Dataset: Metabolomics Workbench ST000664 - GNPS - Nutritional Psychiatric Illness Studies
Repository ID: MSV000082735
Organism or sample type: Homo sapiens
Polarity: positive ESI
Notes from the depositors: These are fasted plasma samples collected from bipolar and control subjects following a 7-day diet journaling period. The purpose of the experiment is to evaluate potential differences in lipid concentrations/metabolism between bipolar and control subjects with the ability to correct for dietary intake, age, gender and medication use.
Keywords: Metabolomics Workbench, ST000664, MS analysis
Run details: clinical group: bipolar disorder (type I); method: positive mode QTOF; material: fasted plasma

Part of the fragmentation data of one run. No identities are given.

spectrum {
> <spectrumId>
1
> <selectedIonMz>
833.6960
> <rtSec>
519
* 833.6917:100
* 829.7142:7
* 184.0746:6
* 815.6960:5
* 774.5212:3
* 774.5775:3
* 650.5887:3
* 59.0629:2
* 778.6161:2
* 650.5249:2
}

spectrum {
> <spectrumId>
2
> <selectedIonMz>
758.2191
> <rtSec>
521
* 758.2177:100
* 281.0519:13
* 184.0739:12
* 503.1047:11
* 429.0880:8
* 341.0176:6
* 415.0360:6
* 355.0688:4
* 221.0852:3
* 299.0621:2
}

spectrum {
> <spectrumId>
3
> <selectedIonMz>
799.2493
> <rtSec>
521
* 411.0454:100
* 799.2448:85
* 217.0175:56
* 605.0748:34
* 587.0565:14
* 59.0627:8
* 184.0738:6
* 781.0795:5
}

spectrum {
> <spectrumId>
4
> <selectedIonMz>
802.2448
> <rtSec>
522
* 184.0726:100
* 802.2453:85
* 59.0631:7
* 185.0768:6
}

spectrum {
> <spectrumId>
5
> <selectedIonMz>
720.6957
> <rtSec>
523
* 720.6943:100
* 579.5333:29
* 59.0628:11
* 644.6360:5
* 369.3496:5
* 184.0747:4
* 605.5415:2
* 662.6570:2
* 296.2909:1
* 703.5813:1
}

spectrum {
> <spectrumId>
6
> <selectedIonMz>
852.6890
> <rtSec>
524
* 852.6840:100
* 658.6064:12
* 184.0732:10
* 793.6236:5
* 669.6338:2
* 217.0177:1
* 792.6160:1
}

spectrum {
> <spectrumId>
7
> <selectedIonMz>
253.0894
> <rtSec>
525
* 195.0371:100
* 116.9684:72
* 59.0635:42
* 253.0913:10
* 134.9789:7
}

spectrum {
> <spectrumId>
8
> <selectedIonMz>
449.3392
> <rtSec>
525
* 59.0631:100
* 195.0347:14
* 255.0937:11
* 391.1945:11
* 388.9366:11
* 373.0662:8
* 116.9695:6
* 196.0383:6
* 362.8873:5
}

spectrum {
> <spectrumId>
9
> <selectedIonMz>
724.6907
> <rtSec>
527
* 724.6862:100
* 369.3516:77
* 370.3571:31
* 371.3574:23
* 619.6196:15
* 707.5045:12
* 707.5969:11
* 621.0391:11
* 59.0630:10
* 689.6033:8
}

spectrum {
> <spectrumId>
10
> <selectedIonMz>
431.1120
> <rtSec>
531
* 237.0827:100
* 195.0354:72
* 116.9688:19
* 431.1143:8
}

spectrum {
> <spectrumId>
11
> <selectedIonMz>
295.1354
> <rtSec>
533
* 195.0363:100
* 237.0824:98
* 116.9676:54
* 134.9790:6
* 295.1360:5
}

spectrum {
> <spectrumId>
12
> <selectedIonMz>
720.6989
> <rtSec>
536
* 369.3513:100
* 720.6960:77
* 579.5314:74
* 184.0738:12
* 672.6212:11
* 703.5721:10
* 59.0626:7
* 335.2224:5
* 662.5288:5
* 621.6378:5
}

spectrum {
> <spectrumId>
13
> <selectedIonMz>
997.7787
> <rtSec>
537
* 429.3716:100
* 997.7820:87
* 445.3669:38
* 430.3822:12
* 488.4335:5
* 503.4195:5
}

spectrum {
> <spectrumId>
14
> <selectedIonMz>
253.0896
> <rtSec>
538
* 195.0371:100
* 116.9686:74
* 59.0635:41
* 253.0922:9
* 134.9789:6
}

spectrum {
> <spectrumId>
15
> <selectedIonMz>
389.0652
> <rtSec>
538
* 195.0363:100
* 116.9682:28
* 371.0537:19
* 389.0640:7
}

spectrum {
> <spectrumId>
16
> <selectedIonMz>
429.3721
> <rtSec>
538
* 429.3692:100
* 165.0908:22
* 371.0594:16
* 205.1217:7
* 195.0358:5
* 163.1121:5
* 383.3381:4
* 191.1081:3
* 219.1356:3
* 177.0925:3
}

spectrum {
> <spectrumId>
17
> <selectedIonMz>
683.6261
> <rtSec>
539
* 386.3463:100
* 59.0641:44
* 385.3451:35
* 367.3396:30
* 368.3427:22
* 665.6647:20
* 578.5319:19
* 384.3275:18
* 578.5006:18
* 410.3344:18
}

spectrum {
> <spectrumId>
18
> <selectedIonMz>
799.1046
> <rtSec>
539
* 411.0458:100
* 217.0182:56
* 605.0707:32
* 799.1072:13
* 587.0456:4
}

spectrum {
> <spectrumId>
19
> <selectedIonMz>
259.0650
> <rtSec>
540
* 259.0651:100
* 158.0132:17
* 217.0210:11
* 98.9774:8
* 176.0171:4
* 181.1293:2
* 223.1387:2
* 218.0296:2
* 240.9880:2
* 59.0651:2
}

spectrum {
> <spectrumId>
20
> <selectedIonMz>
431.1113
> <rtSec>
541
* 237.0829:100
* 195.0362:73
* 116.9687:18
* 431.1096:8
* 134.9808:4
}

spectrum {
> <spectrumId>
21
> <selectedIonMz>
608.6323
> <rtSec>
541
* 608.6309:100
* 268.2994:25
* 590.6248:21
* 340.3577:8
* 591.5927:3
* 591.3648:2
* 286.3107:2
* 340.3782:1
* 606.6473:1
* 590.5925:1
}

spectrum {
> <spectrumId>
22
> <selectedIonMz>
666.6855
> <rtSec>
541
* 666.6835:100
* 648.6573:16
* 59.0634:15
* 369.3473:13
* 631.5772:3
* 630.6134:3
* 311.2975:3
* 264.2666:3
* 282.2886:2
* 631.5413:2
}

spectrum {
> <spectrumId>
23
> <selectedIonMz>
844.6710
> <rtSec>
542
* 195.0355:100
* 184.0726:30
* 786.5973:28
* 116.9684:6
* 632.6389:5
}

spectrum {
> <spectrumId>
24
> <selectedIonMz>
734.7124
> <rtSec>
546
* 734.7089:100
* 575.5051:20
* 184.0721:11
* 59.0628:10
* 435.3463:10
* 635.6544:9
* 717.5861:7
* 573.4927:6
* 461.3562:6
* 547.4781:6
}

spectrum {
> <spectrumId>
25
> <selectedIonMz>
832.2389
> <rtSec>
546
* 832.2361:100
* 355.0701:19
* 281.0498:6
* 429.0906:4
* 221.0836:4
* 341.0189:3
* 184.0726:2
* 503.1187:2
* 415.0326:2
* 503.0970:2
}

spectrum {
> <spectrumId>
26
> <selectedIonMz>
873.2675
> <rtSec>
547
* 873.2657:100
* 59.0625:6
* 184.0733:6
* 195.0361:3
* 815.7143:2
* 575.4954:1
* 870.4541:1
* 870.4957:1
* 253.0858:1
* 675.6253:1
}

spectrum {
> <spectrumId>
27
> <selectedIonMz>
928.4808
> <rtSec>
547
* 928.4772:100
* 901.4664:14
* 870.4211:3
* 843.4193:3
* 59.0627:3
* 871.4382:1
* 869.6056:1
* 910.5422:1
* 869.6317:1
* 686.6326:1
}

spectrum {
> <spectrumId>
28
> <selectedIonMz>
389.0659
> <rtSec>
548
* 195.0361:100
* 116.9686:28
* 371.0529:22
* 389.0643:7
}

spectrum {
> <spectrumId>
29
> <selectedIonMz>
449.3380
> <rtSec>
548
* 449.3366:100
* 59.0637:94
* 195.0341:26
* 116.9668:20
* 197.0489:8
* 196.0434:6
* 255.0912:5
* 255.2001:5
* 213.1448:4
}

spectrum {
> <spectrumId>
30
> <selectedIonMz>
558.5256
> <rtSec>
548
* 558.5209:100
* 130.1613:17
* 165.0903:17
* 429.3921:5
* 523.4630:4
* 541.3947:3
* 523.4910:2
* 369.3580:2
* 285.2434:1
}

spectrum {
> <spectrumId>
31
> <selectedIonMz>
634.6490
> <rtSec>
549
* 634.6466:100
* 616.6396:27
* 266.2845:19
* 368.3884:10
* 284.2918:4
* 632.6205:1
* 337.2747:1
}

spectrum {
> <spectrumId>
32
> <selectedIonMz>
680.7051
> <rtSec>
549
* 680.6973:100
* 369.3505:64
* 663.4528:56
* 607.3881:19
* 645.5566:19
* 551.3297:19
* 495.2647:14
* 59.0633:13
* 367.3299:6
* 439.2018:6
}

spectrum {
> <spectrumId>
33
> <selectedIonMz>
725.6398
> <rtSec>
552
* 725.6370:100
* 59.0629:20
* 666.4825:5
* 542.4958:4
* 60.0662:1
* 665.4863:1
* 667.6850:1
}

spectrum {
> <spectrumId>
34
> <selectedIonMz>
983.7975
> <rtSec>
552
* 429.3708:100
* 983.7991:80
* 445.3670:56
* 503.4207:7
* 430.3776:5
}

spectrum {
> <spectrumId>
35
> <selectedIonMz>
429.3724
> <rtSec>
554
* 429.3705:100
* 165.0909:20
* 371.0534:10
* 195.0351:6
* 205.1209:4
* 191.1055:4
* 149.0970:3
* 163.1121:3
* 177.0909:3
* 401.3476:3
}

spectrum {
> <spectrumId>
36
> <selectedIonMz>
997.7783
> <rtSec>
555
* 997.7809:100
* 429.3711:73
* 445.3669:24
* 430.3800:16
* 488.4340:7
* 503.4236:4
}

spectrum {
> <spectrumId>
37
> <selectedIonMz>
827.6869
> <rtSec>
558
* 827.6885:100
* 184.0732:11
* 681.6275:6
* 767.5981:6
* 767.5670:6
* 769.6207:5
* 792.7170:2
* 640.6263:2
* 553.4505:2
* 59.0631:2
}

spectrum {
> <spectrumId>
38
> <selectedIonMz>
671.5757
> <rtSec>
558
* 369.3511:100
* 671.5710:74
* 636.5901:17
* 303.2326:9
* 367.3312:7
* 243.2114:7
* 135.1150:5
* 161.1314:5
* 273.2524:4
* 147.1167:4
}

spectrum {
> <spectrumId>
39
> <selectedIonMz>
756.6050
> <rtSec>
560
* 756.6041:100
* 696.5839:38
* 337.2414:22
* 355.2516:5
* 397.2892:3
}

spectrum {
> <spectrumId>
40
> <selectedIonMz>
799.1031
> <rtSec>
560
* 411.0466:100
* 217.0182:61
* 605.0760:30
* 799.1041:19
* 587.0627:5
}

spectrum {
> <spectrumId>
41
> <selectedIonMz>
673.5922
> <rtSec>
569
* 673.5852:100
* 369.3543:82
* 638.6299:43
* 358.3374:29
* 305.2468:10
* 161.1360:8
* 367.3312:7
* 59.0642:6
* 201.1667:5
* 664.9035:5
}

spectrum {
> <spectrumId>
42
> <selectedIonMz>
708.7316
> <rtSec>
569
* 708.7266:100
* 369.3528:65
* 673.5839:27
* 367.3343:12
* 305.2505:12
* 59.0625:11
* 691.6052:7
* 593.5382:6
* 593.5098:5
* 690.6428:4
}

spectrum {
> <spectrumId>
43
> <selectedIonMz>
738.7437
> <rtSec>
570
* 738.7403:100
* 521.4559:49
* 467.4089:36
* 493.4236:32
* 439.3823:24
* 507.4355:21
* 495.4413:17
* 580.5361:14
* 703.5847:14
* 721.5728:14
}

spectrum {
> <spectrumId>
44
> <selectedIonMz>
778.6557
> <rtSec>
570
* 743.6210:100
* 778.6586:92
* 473.3303:28
* 221.0486:20
* 491.3427:14
* 761.6382:13
* 237.0448:10
* 725.6223:9
* 461.2815:6
* 731.6051:5
}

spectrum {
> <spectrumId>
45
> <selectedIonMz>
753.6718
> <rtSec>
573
* 753.6678:100
* 59.0630:12
* 570.5327:2
* 694.5037:1
* 680.6169:1
* 370.3575:1
* 735.7032:1
* 362.2787:1
* 718.5945:1
* 695.5655:1
}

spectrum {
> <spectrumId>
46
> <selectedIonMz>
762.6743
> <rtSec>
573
* 762.6641:100
* 184.0736:23
* 369.3523:22
* 680.6211:15
* 575.5056:9
* 577.5192:7
* 489.3911:6
* 463.3732:5
* 603.5391:5
* 100.1131:5
}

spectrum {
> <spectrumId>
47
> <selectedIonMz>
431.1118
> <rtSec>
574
* 237.0834:100
* 195.0363:65
* 116.9679:13
* 431.1161:8
}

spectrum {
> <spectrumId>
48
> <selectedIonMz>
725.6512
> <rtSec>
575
* 725.6571:100
* 666.4850:20
* 59.0628:8
* 325.3122:6
* 542.4932:4
* 707.7045:4
* 690.6501:3
* 204.1843:2
* 195.0345:2
* 707.7477:1
}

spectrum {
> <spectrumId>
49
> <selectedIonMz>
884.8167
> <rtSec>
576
* 573.4882:100
* 575.5028:81
* 867.7079:33
* 601.5229:7
}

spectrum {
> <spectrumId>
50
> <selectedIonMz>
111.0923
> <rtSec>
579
* 111.0937:100
* 96.0695:34
* 81.0467:13
* 56.0541:11
* 83.0631:9
* 95.0604:8
* 54.0354:2
* 68.0529:2
* 70.0658:2
}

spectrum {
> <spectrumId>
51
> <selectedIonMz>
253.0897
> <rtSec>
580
* 195.0367:100
* 116.9686:74
* 59.0631:42
* 253.0911:12
* 134.9791:7
}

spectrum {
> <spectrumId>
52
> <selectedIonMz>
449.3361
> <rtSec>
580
* 59.0631:100
* 449.3355:87
* 195.0381:64
* 387.0898:31
* 197.0437:14
* 254.0939:9
* 255.1032:6
}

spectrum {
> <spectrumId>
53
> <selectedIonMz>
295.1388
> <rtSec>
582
* 237.0840:100
* 195.0365:92
* 116.9686:51
* 134.9787:6
}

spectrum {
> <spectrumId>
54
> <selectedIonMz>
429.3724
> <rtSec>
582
* 429.3700:100
* 165.0910:22
* 371.0585:17
* 195.0357:9
* 163.1138:5
* 191.1072:5
* 235.0574:4
* 219.1360:4
* 205.1225:3
* 237.0831:3
}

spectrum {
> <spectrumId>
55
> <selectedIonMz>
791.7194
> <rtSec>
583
* 494.4286:100
* 576.5048:90
* 493.4253:61
* 520.4448:59
* 574.4905:55
* 518.4266:54
* 546.4598:49
* 575.5024:39
* 548.4734:37
* 492.4114:36
}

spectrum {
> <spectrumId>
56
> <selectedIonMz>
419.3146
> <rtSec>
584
* 419.3117:100
* 149.0237:61
* 275.1686:24
* 85.1032:13
* 383.3308:10
* 195.0354:9
* 314.9976:9
* 71.0873:8
* 238.9118:8
* 116.9669:7
}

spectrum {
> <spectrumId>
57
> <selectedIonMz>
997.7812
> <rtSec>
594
* 429.3725:100
* 445.3669:11
}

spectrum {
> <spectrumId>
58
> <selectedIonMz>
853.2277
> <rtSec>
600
* 853.2311:100
* 548.7678:44
* 849.6890:34
* 612.8885:22
* 549.7773:22
* 613.8938:15
* 547.7620:5
* 599.4998:4
* 621.4780:3
* 580.8314:3
}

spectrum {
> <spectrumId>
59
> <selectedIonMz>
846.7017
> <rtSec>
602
* 549.4800:100
* 548.4756:84
* 829.7174:70
* 601.5104:64
* 575.4945:56
* 547.4680:48
* 600.5057:46
* 550.4904:45
* 551.4944:45
* 574.4907:44
}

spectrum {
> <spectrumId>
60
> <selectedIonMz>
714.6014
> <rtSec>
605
* 369.3503:100
* 714.6014:54
* 367.3349:15
* 385.3452:11
* 161.1316:4
}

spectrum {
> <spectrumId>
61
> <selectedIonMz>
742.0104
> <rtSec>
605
* 742.0045:100
* 577.8499:37
* 659.9282:12
* 706.6823:3
* 468.4235:2
}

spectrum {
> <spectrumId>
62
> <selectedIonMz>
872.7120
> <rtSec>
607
* 575.4966:100
* 855.7328:96
* 577.5095:89
* 576.5057:82
* 599.4955:75
* 574.4908:67
* 598.4909:53
* 601.5103:40
* 573.4832:40
* 600.5073:29
}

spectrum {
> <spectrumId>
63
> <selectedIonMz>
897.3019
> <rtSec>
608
* 599.5032:100
* 601.5187:61
* 600.5071:51
* 597.4873:45
* 880.7455:37
* 602.5224:31
* 879.7423:31
* 598.4917:25
* 261.2216:5
* 337.2745:5
}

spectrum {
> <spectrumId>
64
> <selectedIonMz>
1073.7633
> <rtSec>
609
* 195.0366:100
* 1073.7719:93
* 116.9683:4
}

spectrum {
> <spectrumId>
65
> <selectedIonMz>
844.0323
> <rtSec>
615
* 547.4775:100
* 544.5463:74
* 577.5145:64
* 544.5665:58
* 826.6235:41
* 184.0718:36
* 599.5175:35
* 545.4534:25
* 577.5290:17
* 573.4945:17
}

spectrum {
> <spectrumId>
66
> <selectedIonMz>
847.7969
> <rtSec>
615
* 550.4900:100
* 574.4906:94
* 576.5052:89
* 548.4757:72
* 549.4874:69
* 602.5222:68
* 573.4875:54
* 575.5032:51
* 547.4722:44
* 830.7302:32
}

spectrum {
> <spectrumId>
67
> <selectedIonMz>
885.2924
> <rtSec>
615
* 885.2876:100
* 580.8271:51
* 612.8858:28
* 581.8338:27
* 866.8243:13
* 867.8386:12
* 613.8911:12
* 563.5020:8
* 587.5013:8
* 599.5054:5
}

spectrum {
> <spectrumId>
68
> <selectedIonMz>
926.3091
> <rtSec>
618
* 601.5137:100
* 599.4974:89
* 603.5294:82
* 881.7504:50
* 628.5375:43
* 627.5284:40
* 625.5169:35
* 908.7760:32
* 602.5160:29
* 575.4979:28
}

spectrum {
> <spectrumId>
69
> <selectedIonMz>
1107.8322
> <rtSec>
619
* 253.0892:100
* 195.0365:20
* 913.7819:8
* 59.0635:5
}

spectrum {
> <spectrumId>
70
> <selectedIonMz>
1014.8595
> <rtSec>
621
* 954.7104:100
* 929.7469:94
* 955.6758:20
* 853.7073:12
* 599.5040:10
* 601.5203:7
* 997.8198:7
* 955.7014:7
* 877.7321:7
* 910.7155:7
}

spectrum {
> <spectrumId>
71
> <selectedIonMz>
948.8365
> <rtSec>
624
* 603.5335:100
* 627.5325:72
* 931.7686:42
* 649.5171:41
* 601.5153:38
* 625.5179:25
* 647.4998:19
* 651.5325:18
* 339.2891:9
* 341.3040:8
}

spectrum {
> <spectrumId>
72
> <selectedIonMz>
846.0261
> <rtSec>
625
* 549.4844:100
* 547.4739:52
* 787.5972:46
* 828.8161:38
* 575.5164:31
* 575.4882:27
* 828.7108:27
* 572.4811:27
* 827.7339:26
* 577.5101:24
}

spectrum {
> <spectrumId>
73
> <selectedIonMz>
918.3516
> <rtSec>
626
* 613.8885:100
* 918.3459:64
* 614.8972:31
* 612.8835:31
* 611.9055:5
}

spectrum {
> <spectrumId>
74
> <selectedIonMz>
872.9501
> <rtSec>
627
* 575.5026:100
* 599.5018:75
* 855.7430:29
* 573.4872:29
* 601.5175:25
* 551.5031:24
* 577.5169:20
* 313.2751:4
}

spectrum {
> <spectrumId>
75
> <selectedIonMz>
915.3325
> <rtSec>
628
* 915.3279:100
* 611.8777:83
* 610.8714:80
* 612.8839:60
* 613.8901:26
* 609.8660:11
* 614.8951:4
}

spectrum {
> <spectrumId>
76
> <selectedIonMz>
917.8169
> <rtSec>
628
* 613.8897:100
* 612.8839:85
* 917.8164:19
* 614.8948:15
* 611.8784:8
}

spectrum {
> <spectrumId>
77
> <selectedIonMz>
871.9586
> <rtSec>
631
* 574.5909:100
* 572.5712:45
* 854.8351:40
* 369.3497:39
* 574.4897:35
* 575.5031:31
* 599.5027:21
* 854.7346:21
* 601.5157:19
* 573.4772:17
}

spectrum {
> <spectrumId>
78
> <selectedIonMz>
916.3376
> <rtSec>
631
* 916.3364:100
* 611.8781:87
* 612.8850:83
* 613.8911:42
* 610.8732:13
* 614.8947:6
}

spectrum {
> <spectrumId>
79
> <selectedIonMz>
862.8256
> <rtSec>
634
* 563.5020:100
* 589.5180:62
* 603.5339:47
* 577.5181:44
* 575.5025:27
* 565.5177:22
* 591.5323:12
* 845.7558:5
}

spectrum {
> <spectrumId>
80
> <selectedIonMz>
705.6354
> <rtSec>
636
* 369.3521:100
* 59.0628:38
* 184.0709:25
* 287.2755:22
* 161.1353:13
* 259.2451:13
* 247.2496:10
* 273.2606:9
* 203.1761:9
* 233.2274:9
}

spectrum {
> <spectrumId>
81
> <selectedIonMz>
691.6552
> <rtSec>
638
* 370.3554:100
* 369.3519:83
* 161.1333:5
}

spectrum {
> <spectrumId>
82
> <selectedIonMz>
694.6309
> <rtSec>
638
* 579.5342:100
* 371.3571:43
* 370.3562:38
* 372.3635:37
* 694.6295:30
* 369.3534:16
* 373.3692:12
}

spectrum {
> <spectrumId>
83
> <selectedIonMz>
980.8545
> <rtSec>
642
* 980.8536:100
* 786.6044:26
* 122.0831:13
* 657.5826:5
* 963.8323:4
* 683.5942:3
* 963.8678:3
* 184.0801:2
* 680.5623:2
* 679.5504:2
}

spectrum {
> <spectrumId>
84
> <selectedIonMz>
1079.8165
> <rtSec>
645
* 1079.8140:100
* 195.0367:84
* 184.0755:4
}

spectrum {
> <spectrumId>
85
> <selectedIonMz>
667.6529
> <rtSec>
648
* 370.3560:100
* 369.3526:79
* 161.1333:4
}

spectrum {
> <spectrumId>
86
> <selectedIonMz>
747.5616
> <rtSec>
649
* 747.5603:100
* 369.3513:28
* 319.1957:23
* 379.2140:10
* 337.2014:4
* 184.0722:2
* 161.1323:2
* 259.2456:2
* 147.1181:1
* 243.2117:1
}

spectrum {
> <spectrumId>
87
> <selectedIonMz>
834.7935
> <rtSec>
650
* 561.5214:100
* 834.7923:80
* 537.5230:77
* 575.5036:22
* 563.5377:19
* 817.7546:14
* 535.5106:11
* 774.5800:7
* 589.5662:4
}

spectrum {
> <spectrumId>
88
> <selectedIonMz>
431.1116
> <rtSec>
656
* 237.0840:100
* 195.0369:71
* 116.9689:15
* 431.1106:9
}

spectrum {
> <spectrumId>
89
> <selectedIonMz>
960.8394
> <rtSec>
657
* 737.6419:100
* 960.8347:95
* 943.8052:64
* 673.5192:18
* 645.5230:13
* 415.3530:6
* 441.3720:4
}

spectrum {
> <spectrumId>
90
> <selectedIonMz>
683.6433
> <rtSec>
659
* 683.6449:100
* 59.0630:41
* 369.3535:31
* 341.0265:7
* 623.3152:6
* 666.4925:4
* 385.3673:3
* 579.5316:3
* 371.3600:2
* 195.0363:2
}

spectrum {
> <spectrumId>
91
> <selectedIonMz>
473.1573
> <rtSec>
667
* 237.0835:100
* 195.0366:67
* 473.1609:18
* 116.9682:12
* 279.0938:12
}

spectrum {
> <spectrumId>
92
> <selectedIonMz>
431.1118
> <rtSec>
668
* 237.0840:100
* 195.0365:71
* 116.9680:16
* 431.1146:11
}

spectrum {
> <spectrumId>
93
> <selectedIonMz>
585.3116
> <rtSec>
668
* 195.0342:100
* 550.4881:16
* 391.0698:14
* 116.9685:9
* 196.0381:5
* 390.0644:4
* 372.0558:4
}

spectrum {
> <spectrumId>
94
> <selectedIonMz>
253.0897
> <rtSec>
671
* 195.0369:100
* 116.9684:68
* 59.0633:39
* 253.0903:13
* 134.9797:6
}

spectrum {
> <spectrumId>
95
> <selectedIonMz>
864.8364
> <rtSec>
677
* 591.5672:100
* 565.5531:81
* 864.8367:71
* 563.5384:31
* 577.5179:18
* 847.8072:17
* 605.5523:5
* 579.5306:4
* 593.5905:4
}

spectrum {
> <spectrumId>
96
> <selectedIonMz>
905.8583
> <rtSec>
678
* 606.5522:100
* 604.5359:61
* 605.5435:43
* 603.5325:35
* 59.0634:17
* 608.5682:9
* 578.5325:8
* 632.5657:8
* 631.5691:7
* 888.8124:7
}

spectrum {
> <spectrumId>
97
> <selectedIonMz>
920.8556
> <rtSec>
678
* 920.8580:100
* 649.6042:26
* 647.5933:12
* 621.5826:7
* 663.6296:5
* 661.6112:5
* 675.6266:5
* 535.4629:4
* 623.5803:4
* 619.5684:3
}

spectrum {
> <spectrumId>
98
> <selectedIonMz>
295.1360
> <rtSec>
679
* 237.0834:100
* 195.0368:94
* 116.9688:50
* 134.9786:6
* 295.1363:5
}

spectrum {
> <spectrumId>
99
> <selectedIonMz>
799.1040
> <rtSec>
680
* 411.0469:100
* 217.0185:58
* 605.0757:33
* 799.1050:23
* 587.0563:6
}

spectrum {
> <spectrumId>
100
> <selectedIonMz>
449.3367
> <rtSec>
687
* 449.3339:100
* 59.0633:96
* 195.0359:22
* 373.0535:7
* 197.0408:6
* 196.0423:6
* 116.9711:6
}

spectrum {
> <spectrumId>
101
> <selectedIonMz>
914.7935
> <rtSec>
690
* 914.7960:100
* 486.4290:21
* 165.0916:13
* 429.3719:7
* 911.8338:1
* 896.9574:1
* 854.5592:1
}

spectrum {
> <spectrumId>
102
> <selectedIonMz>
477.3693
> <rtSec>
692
* 59.0626:100
* 195.0354:54
* 460.2815:42
* 356.9554:37
* 217.0295:24
* 237.0880:23
* 417.0622:19
* 269.0337:18
* 283.2152:17
* 372.9926:17
}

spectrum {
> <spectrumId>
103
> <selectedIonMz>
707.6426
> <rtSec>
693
* 707.6339:100
* 59.0633:36
* 648.5806:22
* 513.2791:9
* 184.0726:6
* 649.4816:4
* 452.9128:2
}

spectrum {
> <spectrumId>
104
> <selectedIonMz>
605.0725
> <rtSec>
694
* 217.0175:100
* 411.0461:94
* 605.0686:16
}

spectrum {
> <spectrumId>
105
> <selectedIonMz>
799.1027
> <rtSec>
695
* 411.0473:100
* 217.0184:51
* 605.0749:29
* 799.1010:15
* 587.0626:5
}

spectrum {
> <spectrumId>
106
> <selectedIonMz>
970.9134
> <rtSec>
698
* 970.9042:100
* 673.6467:61
* 671.6314:59
* 953.8853:23
* 697.6378:5
* 599.5032:5
* 647.6326:4
* 601.5234:4
* 369.3501:4
* 601.5072:3
}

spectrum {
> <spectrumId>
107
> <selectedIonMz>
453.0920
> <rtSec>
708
* 259.0654:100
* 217.0184:31
* 453.0928:30
}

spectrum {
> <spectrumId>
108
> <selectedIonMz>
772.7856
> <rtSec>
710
* 772.7881:100
* 755.7646:82
* 475.5217:43
* 184.0748:12
* 643.6457:6
* 279.2355:6
* 492.5389:6
* 571.6215:4
* 298.2827:3
* 111.1173:3
}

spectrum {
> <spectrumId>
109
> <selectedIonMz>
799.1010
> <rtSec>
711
* 411.0468:100
* 217.0184:53
* 605.0750:35
* 799.1021:21
* 587.0613:4
}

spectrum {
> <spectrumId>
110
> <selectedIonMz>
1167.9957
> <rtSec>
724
* 1167.9956:100
* 429.3728:91
* 445.3675:41
* 503.4196:5
}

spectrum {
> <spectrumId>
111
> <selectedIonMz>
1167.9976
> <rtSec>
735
* 429.3723:100
* 1167.9980:70
* 445.3675:33
* 503.4213:5
}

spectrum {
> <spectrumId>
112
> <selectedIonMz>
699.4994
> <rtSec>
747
* 699.4912:100
* 601.5164:26
* 579.5334:21
}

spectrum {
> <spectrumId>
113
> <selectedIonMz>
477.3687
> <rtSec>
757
* 477.3671:100
* 59.0630:50
* 195.0363:18
* 460.2853:12
* 417.0527:11
* 217.0168:11
* 283.2194:9
* 442.3243:8
* 237.0792:8
* 263.0181:4
}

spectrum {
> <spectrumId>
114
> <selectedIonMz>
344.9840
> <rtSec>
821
* 262.9825:100
* 344.9850:88
* 328.0823:75
* 104.9932:27
* 59.0631:19
* 181.0151:14
* 180.9773:5
* 263.0122:5
* 284.9644:4
* 220.9721:4
}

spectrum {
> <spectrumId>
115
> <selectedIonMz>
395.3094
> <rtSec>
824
* 201.0435:100
* 335.0497:61
* 59.0631:42
* 195.0375:31
* 232.9848:20
* 250.9927:15
* 226.9932:13
* 269.0361:13
* 219.0577:13
* 353.9398:10
}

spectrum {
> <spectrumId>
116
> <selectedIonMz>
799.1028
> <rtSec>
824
* 411.0482:100
* 217.0181:52
* 605.0760:31
* 799.1040:17
* 587.0622:5
}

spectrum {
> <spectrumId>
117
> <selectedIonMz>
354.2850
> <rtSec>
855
* 354.2848:100
* 103.0765:43
* 175.1334:27
* 59.0522:10
* 233.9856:4
* 337.2590:4
* 87.0456:4
* 163.1321:4
* 294.0098:4
* 232.9821:3
}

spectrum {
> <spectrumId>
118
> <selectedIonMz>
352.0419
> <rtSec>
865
* 232.9831:100
* 293.0046:66
* 148.8891:25
* 250.9931:23
* 146.8740:16
* 311.0144:16
* 352.0427:12
* 292.0271:5
* 59.0627:4
* 195.0371:4
}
